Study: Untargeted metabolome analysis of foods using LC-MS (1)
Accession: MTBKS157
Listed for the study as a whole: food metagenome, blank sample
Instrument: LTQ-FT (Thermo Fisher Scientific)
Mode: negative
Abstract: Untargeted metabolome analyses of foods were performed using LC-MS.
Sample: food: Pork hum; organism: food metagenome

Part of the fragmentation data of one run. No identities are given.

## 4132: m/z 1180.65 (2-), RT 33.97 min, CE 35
624.49 (0.213)
722.41 (0.248)
1093.91 (0.259)
1102.62 (0.117)
1149.55 (0.111)
1150.55 (0.156)
1151.16 (0.128)
1162.91 (1.000)
1163.68 (0.138)
1262.73 (0.129)
1620.86 (0.467)
1621.86 (0.245)
1718.84 (0.279)
1719.92 (0.140)

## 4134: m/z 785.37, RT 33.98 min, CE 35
383.32 (0.073)
423.26 (0.030)
494.36 (0.773)
495.33 (0.089)
512.34 (0.616)
592.33 (0.369)
610.46 (0.026)
723.47 (0.021)
740.67 (0.021)
741.58 (0.023)
767.35 (1.000)

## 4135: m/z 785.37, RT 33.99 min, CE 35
383.48 (0.080)
494.33 (0.703)
495.35 (0.433)
496.43 (0.044)
512.34 (0.555)
513.31 (0.217)
592.27 (0.268)
593.33 (0.176)
610.39 (0.036)
723.27 (0.041)
741.27 (0.046)
767.39 (1.000)
768.38 (0.624)
776.79 (0.032)

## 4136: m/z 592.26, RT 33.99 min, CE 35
369.28 (0.021)
390.19 (0.025)
447.21 (0.023)
477.27 (1.000)
487.35 (0.026)
505.30 (0.045)
573.44 (0.022)
574.39 (0.035)
575.36 (0.060)

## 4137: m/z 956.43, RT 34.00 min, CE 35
520.36 (0.133)
648.37 (0.151)
666.33 (0.139)
710.31 (0.152)
877.53 (0.130)
894.44 (0.729)
895.45 (0.702)
912.41 (0.939)
913.44 (0.619)
922.36 (0.151)
935.55 (0.139)
938.40 (0.586)
939.42 (1.000)
940.46 (0.383)

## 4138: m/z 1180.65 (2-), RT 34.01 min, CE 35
624.42 (0.341)
722.39 (0.247)
1093.91 (0.387)
1102.28 (0.221)
1150.51 (0.264)
1159.42 (0.270)
1162.63 (0.611)
1163.24 (1.000)
1262.61 (0.176)
1620.87 (0.699)
1621.87 (0.344)
1717.93 (0.379)
1718.83 (0.556)
1719.99 (0.236)

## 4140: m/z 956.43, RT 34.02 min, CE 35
373.20 (0.063)
520.25 (0.123)
648.47 (0.144)
666.31 (0.133)
710.44 (0.170)
877.42 (0.113)
894.39 (0.922)
895.42 (0.202)
912.41 (1.000)
921.35 (0.085)
922.40 (0.092)
937.62 (0.052)
938.45 (0.469)
939.41 (0.542)

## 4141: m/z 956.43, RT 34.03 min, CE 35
373.16 (0.098)
666.26 (0.150)
710.28 (0.120)
878.40 (0.130)
894.45 (0.558)
895.45 (0.955)
896.38 (0.118)
912.47 (0.664)
913.47 (0.906)
922.23 (0.142)
935.57 (0.185)
938.51 (0.513)
939.43 (1.000)
940.38 (0.456)

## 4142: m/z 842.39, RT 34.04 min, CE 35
520.42 (0.226)
709.42 (0.186)
710.31 (0.099)
780.35 (0.963)
781.49 (0.069)
797.65 (0.088)
798.41 (1.000)
812.09 (0.070)
819.93 (0.071)
820.74 (0.076)
823.59 (0.109)
824.54 (0.674)
825.51 (0.099)
826.64 (0.076)

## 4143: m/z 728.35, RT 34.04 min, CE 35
440.45 (0.061)
484.43 (0.027)
520.33 (0.068)
648.43 (0.081)
666.47 (1.000)
683.77 (0.074)
684.47 (0.631)
692.39 (0.035)
705.61 (0.021)
709.40 (0.052)
710.34 (0.475)

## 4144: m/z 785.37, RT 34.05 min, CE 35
383.32 (0.076)
494.33 (0.692)
495.35 (0.515)
496.34 (0.061)
512.32 (0.507)
513.39 (0.289)
592.38 (0.353)
593.38 (0.217)
610.52 (0.060)
741.70 (0.077)
765.08 (0.080)
767.38 (1.000)
768.36 (0.780)
776.68 (0.116)

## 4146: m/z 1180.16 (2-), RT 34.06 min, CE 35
624.52 (0.502)
1047.83 (0.503)
1079.59 (0.477)
1080.66 (0.197)
1102.35 (0.554)
1150.87 (0.227)
1159.45 (1.000)
1162.52 (0.271)
1262.66 (0.347)
1263.70 (0.179)
1620.87 (0.355)
1621.84 (0.217)
1717.83 (0.948)
1718.87 (0.762)

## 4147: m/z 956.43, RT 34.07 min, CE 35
520.35 (0.097)
648.31 (0.144)
666.34 (0.159)
710.37 (0.123)
842.46 (0.070)
877.35 (0.086)
894.41 (0.955)
895.40 (0.185)
912.38 (1.000)
921.54 (0.096)
922.51 (0.113)
937.67 (0.154)
938.48 (0.476)
939.41 (0.459)

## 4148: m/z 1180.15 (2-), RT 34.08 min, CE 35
624.47 (0.369)
1047.55 (0.271)
1071.25 (0.107)
1079.57 (0.390)
1093.25 (0.134)
1102.27 (0.562)
1150.36 (0.218)
1159.17 (0.538)
1162.90 (0.359)
1262.65 (0.331)
1620.81 (0.328)
1717.81 (1.000)
1718.84 (0.243)
1863.89 (0.132)

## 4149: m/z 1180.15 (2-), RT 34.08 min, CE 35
624.40 (0.607)
1047.81 (0.365)
1079.62 (0.427)
1102.32 (0.448)
1159.50 (0.700)
1160.17 (0.259)
1162.91 (0.414)
1262.73 (0.467)
1620.89 (0.261)
1621.86 (0.252)
1717.81 (0.771)
1718.87 (0.837)
1719.91 (0.424)
1966.51 (1.000)

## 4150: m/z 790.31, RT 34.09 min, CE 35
754.29 (0.033)
755.32 (0.113)
771.70 (0.180)
772.36 (1.000)

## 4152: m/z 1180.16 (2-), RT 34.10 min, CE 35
624.50 (0.432)
1047.78 (0.397)
1079.63 (0.497)
1080.62 (0.155)
1102.47 (0.380)
1150.72 (0.227)
1159.11 (0.488)
1159.77 (0.441)
1162.89 (0.316)
1262.67 (0.298)
1263.71 (0.165)
1620.79 (0.302)
1717.81 (1.000)
1718.88 (0.801)

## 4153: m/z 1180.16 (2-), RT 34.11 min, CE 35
624.43 (0.339)
739.33 (0.098)
1047.75 (0.302)
1079.61 (0.363)
1102.15 (0.326)
1150.87 (0.107)
1159.36 (0.529)
1162.55 (0.156)
1262.70 (0.234)
1620.83 (0.242)
1717.86 (1.000)
1718.92 (0.199)
1864.02 (0.106)
1955.87 (0.137)

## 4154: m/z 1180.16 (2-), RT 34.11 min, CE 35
624.48 (0.388)
1048.06 (0.282)
1079.59 (0.312)
1080.60 (0.267)
1102.73 (0.560)
1150.91 (0.275)
1159.88 (0.864)
1163.47 (0.273)
1262.71 (0.203)
1263.69 (0.289)
1621.94 (0.265)
1717.88 (0.358)
1718.90 (1.000)
1719.88 (0.552)

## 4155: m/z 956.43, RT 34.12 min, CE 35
520.44 (0.129)
648.32 (0.161)
666.30 (0.110)
710.32 (0.127)
842.52 (0.106)
877.40 (0.092)
894.41 (0.812)
895.52 (0.193)
912.46 (1.000)
921.53 (0.064)
922.45 (0.117)
937.91 (0.219)
938.66 (0.459)
939.53 (0.402)

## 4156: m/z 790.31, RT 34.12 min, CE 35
675.36 (0.020)
754.31 (0.044)
755.41 (0.115)
767.79 (0.041)
771.55 (0.128)
772.35 (1.000)

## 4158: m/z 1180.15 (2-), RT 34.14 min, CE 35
624.42 (0.624)
1047.85 (0.435)
1079.54 (0.428)
1102.07 (0.324)
1102.69 (0.295)
1150.41 (0.323)
1159.35 (0.759)
1162.69 (0.283)
1163.33 (0.243)
1262.66 (0.346)
1620.84 (0.236)
1621.88 (0.193)
1717.87 (1.000)
1718.91 (0.660)

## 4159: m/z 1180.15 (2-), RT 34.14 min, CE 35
624.49 (0.370)
1047.61 (0.206)
1079.61 (0.307)
1102.29 (0.196)
1149.86 (0.147)
1150.68 (0.143)
1159.14 (0.450)
1159.78 (0.082)
1162.86 (0.302)
1262.66 (0.201)
1620.78 (0.293)
1717.87 (1.000)
1718.97 (0.179)
1863.88 (0.102)

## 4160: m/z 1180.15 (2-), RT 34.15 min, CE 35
624.40 (0.423)
1048.08 (0.292)
1079.51 (0.289)
1080.66 (0.367)
1102.51 (0.322)
1103.23 (0.308)
1150.82 (0.238)
1159.84 (0.813)
1262.67 (0.277)
1263.76 (0.295)
1621.82 (0.271)
1717.84 (0.349)
1718.86 (1.000)
1719.97 (0.645)

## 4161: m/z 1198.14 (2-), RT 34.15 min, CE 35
1069.51 (0.087)
1125.58 (0.206)
1134.48 (0.092)
1140.33 (0.076)
1148.45 (0.233)
1149.29 (0.097)
1157.40 (1.000)
1158.27 (0.092)
1166.73 (0.183)
1168.79 (0.074)
1176.75 (0.117)
1180.19 (0.794)
1180.99 (0.199)
1959.60 (0.385)

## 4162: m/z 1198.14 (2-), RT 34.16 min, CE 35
1041.59 (0.085)
1066.53 (0.113)
1112.40 (0.095)
1125.22 (0.268)
1157.50 (0.812)
1158.23 (0.296)
1166.39 (0.265)
1167.38 (0.406)
1176.95 (0.117)
1178.04 (0.117)
1180.02 (0.186)
1180.80 (0.803)
1893.23 (0.255)
1941.26 (1.000)

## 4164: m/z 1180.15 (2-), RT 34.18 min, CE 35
624.44 (0.469)
1048.13 (0.341)
1079.64 (0.277)
1080.63 (0.366)
1102.72 (0.456)
1159.64 (0.742)
1160.48 (0.513)
1163.40 (0.308)
1262.74 (0.249)
1263.69 (0.287)
1621.85 (0.292)
1717.97 (0.411)
1718.90 (1.000)
1719.81 (0.644)

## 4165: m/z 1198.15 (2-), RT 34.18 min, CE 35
1124.93 (0.025)
1125.55 (0.063)
1148.32 (0.029)
1154.46 (0.050)
1157.13 (0.073)
1157.86 (0.246)
1166.46 (0.107)
1167.18 (0.089)
1168.22 (0.050)
1172.03 (0.028)
1176.58 (0.044)
1180.80 (0.240)
1181.69 (0.066)
1992.10 (1.000)

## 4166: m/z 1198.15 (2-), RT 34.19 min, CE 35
603.36 (0.051)
1117.00 (0.062)
1148.60 (0.168)
1151.79 (0.043)
1157.21 (0.630)
1158.12 (0.057)
1166.34 (0.158)
1167.88 (0.061)
1176.65 (0.104)
1180.00 (0.275)
1180.69 (0.154)
1181.33 (0.072)
1182.27 (0.057)
1991.66 (1.000)

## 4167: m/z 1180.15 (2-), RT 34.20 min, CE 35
624.41 (0.479)
625.41 (0.468)
1048.79 (0.699)
1080.75 (0.309)
1103.41 (0.944)
1160.01 (0.346)
1160.73 (0.987)
1163.75 (0.535)
1264.68 (0.333)
1622.95 (0.338)
1718.99 (0.647)
1719.92 (1.000)
1720.94 (0.841)
1944.33 (0.554)

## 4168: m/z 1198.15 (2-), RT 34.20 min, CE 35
985.42 (0.108)
1023.44 (0.173)
1110.07 (0.093)
1148.39 (0.189)
1153.34 (0.230)
1157.20 (0.639)
1157.83 (0.173)
1163.55 (0.135)
1165.24 (0.288)
1166.22 (0.252)
1179.40 (0.702)
1180.34 (1.000)
1182.54 (0.106)
1493.71 (0.105)

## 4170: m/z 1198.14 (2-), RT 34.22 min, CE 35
1044.09 (0.106)
1091.46 (0.119)
1125.58 (0.227)
1144.01 (0.117)
1146.65 (0.106)
1154.34 (0.118)
1157.56 (0.353)
1158.24 (0.321)
1166.38 (0.234)
1167.11 (0.297)
1178.31 (0.210)
1180.56 (0.903)
1181.48 (0.565)
1973.42 (1.000)

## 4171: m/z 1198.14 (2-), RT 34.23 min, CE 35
1061.40 (0.161)
1135.22 (0.115)
1154.70 (0.230)
1157.49 (1.000)
1158.73 (0.234)
1165.47 (0.121)
1166.30 (0.290)
1168.53 (0.140)
1173.66 (0.118)
1176.09 (0.141)
1179.51 (0.288)
1180.51 (0.873)
1181.54 (0.194)
1940.32 (0.242)

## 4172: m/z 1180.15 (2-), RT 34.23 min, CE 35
624.42 (0.278)
625.46 (0.317)
1048.49 (0.191)
1080.65 (0.254)
1103.10 (0.410)
1104.06 (0.183)
1151.90 (0.185)
1160.34 (1.000)
1163.92 (0.288)
1263.71 (0.176)
1718.89 (0.378)
1719.92 (0.827)
1720.90 (0.341)
1994.10 (0.259)

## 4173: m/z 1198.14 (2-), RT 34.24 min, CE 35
1021.62 (0.248)
1110.58 (0.255)
1132.97 (0.250)
1144.97 (0.128)
1157.16 (0.405)
1163.82 (0.128)
1166.50 (0.393)
1170.81 (0.207)
1175.03 (0.155)
1176.76 (0.242)
1179.48 (0.515)
1180.38 (1.000)
1182.78 (0.153)
1998.95 (0.310)

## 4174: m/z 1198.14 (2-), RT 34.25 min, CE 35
989.54 (0.175)
1117.47 (0.181)
1153.18 (0.224)
1157.74 (1.000)
1158.79 (0.162)
1167.44 (0.214)
1168.42 (0.248)
1169.50 (0.194)
1172.14 (0.170)
1173.03 (0.179)
1177.04 (0.179)
1178.39 (0.274)
1180.76 (0.697)
1181.64 (0.687)

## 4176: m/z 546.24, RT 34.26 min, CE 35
300.27 (0.022)
356.30 (0.079)
357.35 (0.025)
386.23 (0.205)
387.32 (0.377)
430.16 (0.029)
431.24 (1.000)
502.31 (0.377)
516.41 (0.025)
528.27 (0.249)

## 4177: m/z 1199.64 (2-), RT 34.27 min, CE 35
680.45 (0.159)
898.20 (0.123)
989.45 (0.100)
1024.68 (0.109)
1158.29 (0.300)
1166.63 (0.126)
1168.24 (0.271)
1169.79 (0.148)
1178.11 (0.218)
1181.33 (1.000)
1184.66 (0.137)
1717.99 (0.160)
1901.56 (0.109)
1995.73 (0.115)

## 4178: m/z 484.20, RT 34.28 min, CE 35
240.24 (0.087)
338.14 (0.044)
466.28 (1.000)

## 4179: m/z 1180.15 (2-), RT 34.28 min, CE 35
624.43 (0.403)
625.47 (0.214)
1048.92 (0.339)
1080.63 (0.412)
1094.46 (0.215)
1103.30 (0.562)
1160.37 (0.937)
1163.62 (0.369)
1263.71 (0.258)
1264.84 (0.209)
1622.73 (0.321)
1718.97 (0.570)
1719.84 (1.000)
1720.99 (0.416)

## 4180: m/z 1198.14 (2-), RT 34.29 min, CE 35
1043.89 (0.369)
1060.58 (0.202)
1117.63 (0.174)
1132.80 (0.369)
1148.75 (0.274)
1153.65 (0.182)
1157.18 (0.444)
1161.35 (0.307)
1166.63 (0.587)
1167.44 (0.244)
1175.22 (0.351)
1179.61 (1.000)
1180.56 (0.782)
1967.57 (0.258)

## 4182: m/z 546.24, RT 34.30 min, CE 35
356.31 (0.076)
357.30 (0.021)
386.26 (0.186)
387.26 (0.344)
413.34 (0.022)
431.19 (1.000)
502.30 (0.375)
516.37 (0.022)
527.72 (0.023)
528.39 (0.230)

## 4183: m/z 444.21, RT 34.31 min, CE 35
327.27 (0.082)
399.33 (0.030)
414.30 (1.000)
426.25 (0.562)

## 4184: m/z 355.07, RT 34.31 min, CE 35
128.96 (0.030)
146.93 (0.041)
172.93 (0.038)
191.04 (1.000)
209.11 (0.294)
337.11 (0.141)

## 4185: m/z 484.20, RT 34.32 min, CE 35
240.20 (0.070)
338.16 (0.049)
440.32 (0.032)
466.25 (1.000)

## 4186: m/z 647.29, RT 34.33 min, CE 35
387.41 (0.080)
413.35 (0.053)
443.24 (0.134)
444.37 (0.110)
487.32 (0.090)
488.37 (0.475)
532.28 (0.657)
585.21 (0.079)
603.35 (1.000)
606.71 (0.089)
607.45 (0.038)
620.49 (0.045)
629.09 (0.510)
637.62 (0.149)

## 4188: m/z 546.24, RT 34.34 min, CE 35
300.11 (0.022)
356.29 (0.086)
357.34 (0.031)
386.27 (0.228)
387.34 (0.390)
413.42 (0.022)
430.43 (0.088)
431.28 (1.000)
458.27 (0.029)
502.32 (0.419)
528.27 (0.252)

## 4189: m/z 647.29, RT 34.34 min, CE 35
387.30 (0.085)
413.27 (0.079)
443.26 (0.155)
444.35 (0.108)
487.38 (0.125)
488.41 (0.490)
532.32 (0.781)
559.40 (0.065)
585.31 (0.106)
603.39 (1.000)
606.57 (0.050)
628.40 (0.056)
629.24 (0.452)
637.55 (0.161)

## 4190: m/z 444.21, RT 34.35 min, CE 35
327.31 (0.072)
399.36 (0.023)
414.29 (1.000)
426.23 (0.594)

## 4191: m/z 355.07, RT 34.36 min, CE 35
146.98 (0.046)
172.96 (0.028)
190.99 (1.000)
209.01 (0.296)
337.16 (0.115)

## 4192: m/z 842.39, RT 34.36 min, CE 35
520.41 (0.173)
666.43 (0.079)
709.40 (0.145)
710.40 (0.089)
763.38 (0.063)
780.34 (1.000)
797.76 (0.094)
798.44 (0.979)
806.20 (0.094)
819.17 (0.076)
819.92 (0.072)
820.89 (0.235)
824.31 (0.664)
825.33 (0.163)

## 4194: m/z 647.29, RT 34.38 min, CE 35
387.38 (0.076)
413.41 (0.060)
443.26 (0.211)
444.35 (0.133)
470.36 (0.034)
487.23 (0.087)
488.28 (0.576)
532.31 (0.810)
541.30 (0.034)
559.34 (0.071)
585.28 (0.109)
603.35 (1.000)
629.18 (0.301)
637.84 (0.042)

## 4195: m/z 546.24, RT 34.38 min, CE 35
356.36 (0.054)
357.30 (0.025)
386.29 (0.176)
387.29 (0.325)
388.38 (0.058)
431.20 (1.000)
432.27 (0.185)
502.30 (0.294)
503.30 (0.069)
528.28 (0.217)
529.30 (0.048)

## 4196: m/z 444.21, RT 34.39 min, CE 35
327.32 (0.091)
399.28 (0.046)
414.27 (1.000)
426.27 (0.597)

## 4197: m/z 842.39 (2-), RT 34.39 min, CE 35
520.40 (0.141)
648.38 (0.067)
666.38 (0.063)
709.41 (0.085)
710.38 (0.088)
780.40 (1.000)
792.43 (0.083)
798.53 (0.886)
812.12 (0.185)
818.84 (0.078)
820.93 (0.313)
823.60 (0.082)
824.39 (0.483)
825.41 (0.181)

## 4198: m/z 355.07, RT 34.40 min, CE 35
128.87 (0.025)
146.97 (0.045)
173.00 (0.049)
191.02 (1.000)
209.09 (0.364)
224.14 (0.027)
337.02 (0.119)

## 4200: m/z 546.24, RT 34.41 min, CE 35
356.33 (0.059)
357.30 (0.029)
386.27 (0.179)
387.27 (0.322)
388.39 (0.077)
430.19 (0.045)
431.25 (1.000)
432.26 (0.206)
502.29 (0.309)
503.32 (0.080)
528.30 (0.243)
529.26 (0.063)

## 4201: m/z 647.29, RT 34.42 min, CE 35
387.31 (0.080)
443.26 (0.178)
444.36 (0.190)
445.38 (0.088)
487.25 (0.151)
488.32 (0.615)
489.29 (0.384)
532.31 (0.883)
533.37 (0.512)
585.27 (0.111)
603.33 (1.000)
604.41 (0.746)
629.39 (0.250)
630.36 (0.208)

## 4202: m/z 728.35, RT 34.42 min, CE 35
440.40 (0.063)
484.32 (0.069)
520.31 (0.094)
648.39 (0.091)
666.36 (1.000)
684.39 (0.768)
691.56 (0.022)
692.42 (0.028)
709.71 (0.093)
710.37 (0.483)

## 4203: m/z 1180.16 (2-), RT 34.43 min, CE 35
624.47 (0.392)
1047.92 (0.369)
1079.50 (0.373)
1102.28 (0.401)
1150.97 (0.370)
1159.07 (0.481)
1159.89 (0.569)
1163.33 (0.348)
1262.64 (0.291)
1620.84 (0.272)
1717.88 (1.000)
1718.92 (0.715)
1719.95 (0.269)
1991.36 (0.932)

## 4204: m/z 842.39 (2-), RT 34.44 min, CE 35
525.37 (0.120)
742.06 (0.118)
780.39 (0.581)
781.38 (0.320)
792.45 (0.147)
798.49 (0.814)
799.45 (0.324)
812.19 (0.397)
819.14 (0.256)
821.12 (1.000)
824.46 (0.499)
825.38 (0.533)
827.99 (0.195)
1160.54 (0.152)

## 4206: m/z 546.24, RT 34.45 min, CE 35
356.34 (0.068)
357.25 (0.033)
386.29 (0.171)
387.30 (0.318)
388.36 (0.069)
413.13 (0.021)
430.38 (0.060)
431.30 (1.000)
432.28 (0.198)
502.32 (0.324)
503.29 (0.088)
516.33 (0.021)
528.27 (0.220)
529.38 (0.065)

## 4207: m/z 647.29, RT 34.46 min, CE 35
387.28 (0.084)
413.29 (0.074)
443.24 (0.153)
444.31 (0.274)
487.27 (0.109)
488.33 (0.562)
489.40 (0.408)
532.27 (0.889)
533.32 (0.641)
585.23 (0.093)
603.31 (1.000)
604.34 (0.924)
629.31 (0.200)
630.35 (0.235)

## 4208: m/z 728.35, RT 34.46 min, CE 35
440.40 (0.042)
484.27 (0.053)
518.38 (0.023)
520.32 (0.072)
648.43 (0.078)
666.35 (1.000)
684.42 (0.708)
691.61 (0.029)
692.40 (0.031)
705.85 (0.027)
709.55 (0.073)
710.41 (0.471)
718.58 (0.031)

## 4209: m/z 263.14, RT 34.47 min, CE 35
90.96 (0.038)
115.98 (1.000)
126.99 (0.899)
202.16 (0.258)
219.20 (0.069)
245.19 (0.061)
246.16 (0.124)

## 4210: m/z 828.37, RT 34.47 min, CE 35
423.25 (0.284)
441.40 (0.884)
521.29 (0.167)
714.47 (0.089)
766.35 (0.094)
767.36 (0.147)
784.44 (0.237)
792.43 (0.089)
793.46 (0.080)
794.41 (0.201)
805.86 (0.071)
809.69 (0.158)
810.41 (1.000)
811.48 (0.394)

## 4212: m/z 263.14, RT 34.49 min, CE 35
90.94 (0.054)
116.00 (0.888)
126.99 (1.000)
202.11 (0.247)
219.13 (0.059)
245.21 (0.066)
246.21 (0.080)

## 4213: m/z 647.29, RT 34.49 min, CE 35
387.36 (0.094)
443.26 (0.165)
444.32 (0.177)
445.29 (0.108)
488.39 (0.559)
489.41 (0.443)
532.28 (0.835)
533.30 (0.732)
585.32 (0.097)
586.34 (0.110)
603.33 (0.778)
604.33 (1.000)
629.32 (0.198)
630.29 (0.249)

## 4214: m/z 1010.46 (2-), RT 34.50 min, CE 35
626.35 (0.195)
688.12 (0.461)
816.63 (1.000)
853.77 (0.206)
880.77 (0.212)
889.46 (0.281)
890.09 (0.186)
929.49 (0.331)
930.17 (0.326)
937.78 (0.187)
973.02 (0.421)
973.69 (0.310)
1376.65 (0.460)
1377.60 (0.219)

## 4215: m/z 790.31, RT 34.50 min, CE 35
754.22 (0.040)
755.35 (0.113)
772.32 (1.000)

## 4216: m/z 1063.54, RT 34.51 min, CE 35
605.38 (0.156)
662.40 (0.690)
706.45 (0.801)
773.35 (0.222)
791.45 (0.474)
809.60 (0.154)
817.45 (0.236)
835.54 (1.000)
853.40 (0.555)
944.28 (0.157)
962.60 (0.272)
1001.57 (0.218)
1019.62 (0.779)
1045.56 (0.819)

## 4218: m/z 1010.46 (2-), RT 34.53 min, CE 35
626.42 (0.267)
688.14 (0.420)
816.61 (1.000)
853.66 (0.159)
880.92 (0.367)
889.70 (0.390)
929.65 (0.614)
938.05 (0.177)
972.96 (0.339)
973.68 (0.421)
992.74 (0.288)
993.68 (0.169)
1376.63 (0.378)
1377.65 (0.203)

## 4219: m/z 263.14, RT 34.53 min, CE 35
91.01 (0.054)
115.96 (1.000)
126.96 (1.000)
153.04 (0.025)
202.08 (0.243)
219.07 (0.037)
245.26 (0.035)
246.18 (0.122)

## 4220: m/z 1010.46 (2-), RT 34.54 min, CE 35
626.27 (0.272)
687.90 (0.421)
816.47 (1.000)
817.13 (0.244)
853.55 (0.307)
880.76 (0.388)
889.64 (0.509)
929.62 (0.868)
937.88 (0.367)
973.05 (0.503)
973.66 (0.272)
993.21 (0.285)
1376.57 (0.571)
1377.74 (0.258)

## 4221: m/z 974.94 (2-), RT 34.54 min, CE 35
688.16 (0.330)
816.69 (1.000)
817.82 (0.140)
873.86 (0.089)
881.15 (0.193)
889.56 (0.239)
890.26 (0.183)
929.21 (0.241)
930.15 (0.188)
937.77 (0.400)
938.57 (0.129)
957.75 (0.270)
1376.65 (0.222)
1377.62 (0.167)

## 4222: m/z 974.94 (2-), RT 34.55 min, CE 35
555.43 (0.095)
688.11 (0.430)
816.64 (1.000)
817.92 (0.092)
880.70 (0.191)
889.48 (0.197)
890.11 (0.114)
929.24 (0.285)
930.21 (0.080)
937.69 (0.453)
956.53 (0.084)
957.73 (0.224)
1376.67 (0.281)
1377.72 (0.141)

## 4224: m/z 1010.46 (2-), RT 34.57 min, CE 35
626.36 (0.303)
687.94 (0.626)
816.43 (1.000)
817.04 (0.516)
853.61 (0.256)
880.80 (0.299)
889.67 (0.608)
929.41 (0.688)
930.03 (0.414)
937.87 (0.388)
973.03 (0.493)
993.26 (0.413)
1376.63 (0.768)
1377.73 (0.259)

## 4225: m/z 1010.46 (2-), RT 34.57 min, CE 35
626.38 (0.170)
688.10 (0.454)
816.62 (1.000)
853.73 (0.153)
880.89 (0.203)
889.77 (0.322)
909.03 (0.157)
929.40 (0.292)
930.06 (0.201)
937.96 (0.203)
973.22 (0.530)
992.79 (0.155)
1376.63 (0.309)
1377.67 (0.246)

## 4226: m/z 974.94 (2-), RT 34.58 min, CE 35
687.90 (0.252)
688.50 (0.126)
816.60 (1.000)
818.14 (0.137)
825.63 (0.090)
880.74 (0.201)
889.67 (0.321)
929.19 (0.277)
930.02 (0.175)
937.72 (0.396)
957.35 (0.179)
957.97 (0.146)
1376.62 (0.341)
1377.65 (0.103)

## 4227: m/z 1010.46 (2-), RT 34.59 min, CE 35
626.29 (0.168)
688.23 (0.487)
816.73 (1.000)
817.55 (0.200)
881.14 (0.235)
889.88 (0.311)
929.91 (0.448)
930.68 (0.154)
938.29 (0.305)
973.35 (0.453)
974.08 (0.280)
993.03 (0.247)
1376.67 (0.255)
1377.65 (0.283)

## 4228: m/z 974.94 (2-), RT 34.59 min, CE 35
555.29 (0.082)
688.15 (0.296)
816.72 (1.000)
817.76 (0.144)
825.60 (0.117)
881.22 (0.177)
889.71 (0.279)
928.96 (0.124)
929.74 (0.167)
937.79 (0.359)
938.69 (0.082)
957.64 (0.301)
1376.56 (0.202)
1377.50 (0.198)

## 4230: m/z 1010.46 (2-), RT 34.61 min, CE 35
626.26 (0.229)
688.15 (0.507)
816.59 (1.000)
853.72 (0.291)
880.76 (0.328)
889.50 (0.205)
929.43 (0.427)
930.14 (0.252)
937.88 (0.258)
946.43 (0.137)
973.24 (0.783)
992.91 (0.201)
1376.62 (0.378)
1377.57 (0.206)

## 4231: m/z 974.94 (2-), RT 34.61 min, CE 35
555.28 (0.113)
688.11 (0.384)
816.57 (1.000)
817.95 (0.133)
825.54 (0.117)
873.65 (0.109)
880.82 (0.236)
889.41 (0.252)
890.04 (0.230)
929.33 (0.341)
937.69 (0.464)
957.36 (0.262)
958.19 (0.137)
1376.69 (0.350)

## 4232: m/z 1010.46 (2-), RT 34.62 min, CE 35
626.41 (0.220)
688.34 (0.358)
816.42 (0.365)
817.15 (1.000)
880.89 (0.170)
889.81 (0.441)
929.91 (0.671)
964.98 (0.182)
973.09 (0.177)
973.74 (0.576)
980.29 (0.201)
993.34 (0.354)
1376.60 (0.288)
1377.68 (0.333)

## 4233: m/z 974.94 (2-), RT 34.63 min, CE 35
688.14 (0.330)
816.66 (1.000)
817.79 (0.138)
873.77 (0.128)
880.78 (0.122)
889.72 (0.376)
929.77 (0.289)
937.72 (0.481)
938.59 (0.104)
957.33 (0.154)
957.96 (0.222)
966.64 (0.125)
1376.57 (0.238)
1377.70 (0.186)

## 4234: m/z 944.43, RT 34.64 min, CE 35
482.25 (0.021)
580.33 (0.023)
700.38 (0.047)
708.42 (0.053)
726.49 (0.044)
780.38 (0.086)
798.40 (0.404)
908.45 (0.075)
922.44 (0.020)
926.42 (1.000)

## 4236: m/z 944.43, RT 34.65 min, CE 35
482.38 (0.032)
700.48 (0.054)
708.37 (0.039)
726.39 (0.050)
780.39 (0.083)
798.42 (0.372)
908.38 (0.069)
926.43 (1.000)

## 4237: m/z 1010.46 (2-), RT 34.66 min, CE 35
626.39 (0.188)
688.24 (0.373)
816.78 (1.000)
817.55 (0.312)
880.77 (0.171)
881.61 (0.176)
890.07 (0.478)
930.15 (0.465)
938.28 (0.277)
973.40 (0.484)
974.14 (0.248)
993.23 (0.223)
1376.66 (0.238)
1377.58 (0.292)

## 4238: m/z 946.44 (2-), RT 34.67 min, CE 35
688.23 (0.426)
789.43 (0.090)
799.38 (0.284)
816.60 (1.000)
845.14 (0.093)
880.94 (0.122)
889.57 (0.163)
900.43 (0.108)
909.19 (0.403)
927.47 (0.767)
928.51 (0.446)
929.60 (0.895)
937.69 (0.097)
1376.72 (0.260)

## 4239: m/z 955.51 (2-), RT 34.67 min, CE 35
774.08 (0.318)
893.35 (0.275)
894.56 (0.232)
896.93 (0.221)
897.69 (0.229)
912.35 (0.255)
924.69 (0.708)
933.70 (0.820)
934.75 (0.404)
936.94 (0.373)
937.54 (1.000)
938.30 (0.676)
939.53 (0.241)
946.08 (0.324)

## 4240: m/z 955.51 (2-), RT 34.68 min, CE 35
849.27 (0.108)
904.41 (0.138)
906.27 (0.174)
909.30 (0.124)
911.07 (0.261)
916.06 (0.133)
920.59 (0.140)
924.07 (0.165)
925.13 (0.286)
925.84 (0.159)
930.83 (0.153)
933.20 (0.593)
934.14 (0.171)
937.62 (1.000)
